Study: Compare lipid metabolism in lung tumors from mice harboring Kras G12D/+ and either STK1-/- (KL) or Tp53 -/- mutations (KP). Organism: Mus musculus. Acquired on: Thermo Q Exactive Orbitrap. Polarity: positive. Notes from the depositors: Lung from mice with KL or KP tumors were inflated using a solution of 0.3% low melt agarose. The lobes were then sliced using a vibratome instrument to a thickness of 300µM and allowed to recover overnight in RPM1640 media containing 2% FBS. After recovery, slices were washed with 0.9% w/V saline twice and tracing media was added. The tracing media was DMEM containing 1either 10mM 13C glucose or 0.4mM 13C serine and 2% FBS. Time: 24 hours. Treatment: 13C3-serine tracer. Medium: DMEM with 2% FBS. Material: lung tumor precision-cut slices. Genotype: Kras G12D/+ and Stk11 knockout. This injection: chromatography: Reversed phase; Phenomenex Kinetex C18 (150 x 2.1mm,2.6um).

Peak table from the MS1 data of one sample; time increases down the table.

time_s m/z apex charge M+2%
1026 720.590 8.8e5 - -
1026 630.618 8.4e5 - -
1026 756.553 8.4e5 - -
1026 792.708 4.9e5 - -
1027 549.487 1.9e6 - -
1027 724.608 5.2e5 - -
1027 954.847 4.2e6 1 -
1027 736.644 4.0e6 1 -
1027 981.866 2.1e6 - -
1027 958.860 1.7e6 - -
1027 521.456 1.2e6 - -
1027 840.764 1.1e6 1 -
1027 837.773 1.1e6 - -
1027 816.656 9.1e5 - -
1027 524.475 8.4e5 - -
1027 1571.412 6.2e5 - -
1027 762.733 6.1e5 - -
1028 824.733 1.7e6 - -
1028 548.540 4.2e6 1 -
1028 693.557 7.6e5 - -
1028 550.491 7.2e5 - -
1029 819.726 3.7e6 1 -
1029 532.516 1.5e6 1 -
1029 912.765 7.2e5 - -
1029 914.779 6.1e5 - -
1029 738.651 5.7e5 - -
1029 886.785 7.8e5 - -
1029 836.745 6.0e5 - -
1029 1572.415 5.0e5 - -
1030 531.513 4.1e6 - -
1030 911.763 8.2e5 - -
1030 742.634 4.8e5 - -
1031 898.748 2.2e6 1 -
1031 825.736 8.6e5 - -
1031 851.712 5.1e5 - -
1032 889.667 3.5e6 - -
1032 1028.845 6.2e5 - -
1032 1008.897 7.9e5 - -
1033 910.785 1.0e6 - -
1033 980.836 1.0e6 1 -
1033 788.894 8.5e5 - -
1034 910.760 1.1e6 - -
1034 952.734 1.0e6 - -
1034 1029.848 5.0e5 - -
1034 978.830 3.7e6 - -
1034 890.670 2.3e6 - -
1034 1027.841 9.1e5 - -
1034 789.897 6.4e5 - -
1035 1007.684 5.4e5 1 -
1035 523.472 2.0e6 - -
1035 623.503 7.5e5 - -
1035 598.576 7.4e5 1 -
1036 951.731 3.3e6 - -
1036 979.833 2.5e6 - -
1036 913.796 2.0e6 - -
1036 976.823 1.8e6 - -
1036 987.795 9.4e5 1 -
1036 1025.836 7.6e5 - -
1036 911.788 7.1e5 - -
1036 976.787 5.6e5 - -
1036 1068.348 4.8e5 1 -
1037 813.684 2.0e6 - -
1037 974.780 1.9e6 - -
1037 815.699 1.5e6 1 -
1037 811.667 9.0e5 - -
1037 746.665 6.7e5 - -
1037 786.600 5.3e5 - -
1037 630.618 4.8e5 - -
1037 787.664 6.6e5 - -
1038 965.698 3.4e6 1 31
1038 986.792 1.3e6 - -
1038 914.799 8.6e5 1 -
1038 936.777 8.0e5 1 -
1038 806.758 7.4e5 1 -
1038 940.796 6.1e5 - -
1038 982.781 6.1e5 - -
1038 1070.347 4.9e5 - -
1038 901.715 1.8e6 - -
1038 726.618 7.2e5 - -
1039 1000.823 1.1e6 - -
1039 1024.832 1.0e6 - -
1039 1033.895 5.5e5 - -
1039 838.749 9.0e5 1 -
1040 998.817 2.7e6 - -
1040 975.784 1.3e6 - -
1040 834.745 9.7e5 - -
1040 974.816 5.3e6 1 -
1040 727.621 5.9e5 - -
1041 536.540 2.9e6 1 -
1041 915.684 2.0e6 1 26
1041 1001.826 1.5e6 1 -
1041 786.660 9.8e5 - -
1041 519.513 4.5e6 1 7
1041 898.768 1.7e6 1 -
1041 1044.801 5.2e5 - -
1041 541.495 4.9e5 - -
1042 884.842 9.9e5 1 22
1042 723.669 5.7e5 - -
1043 813.683 1.2e6 - -
1043 929.757 1.5e6 - -
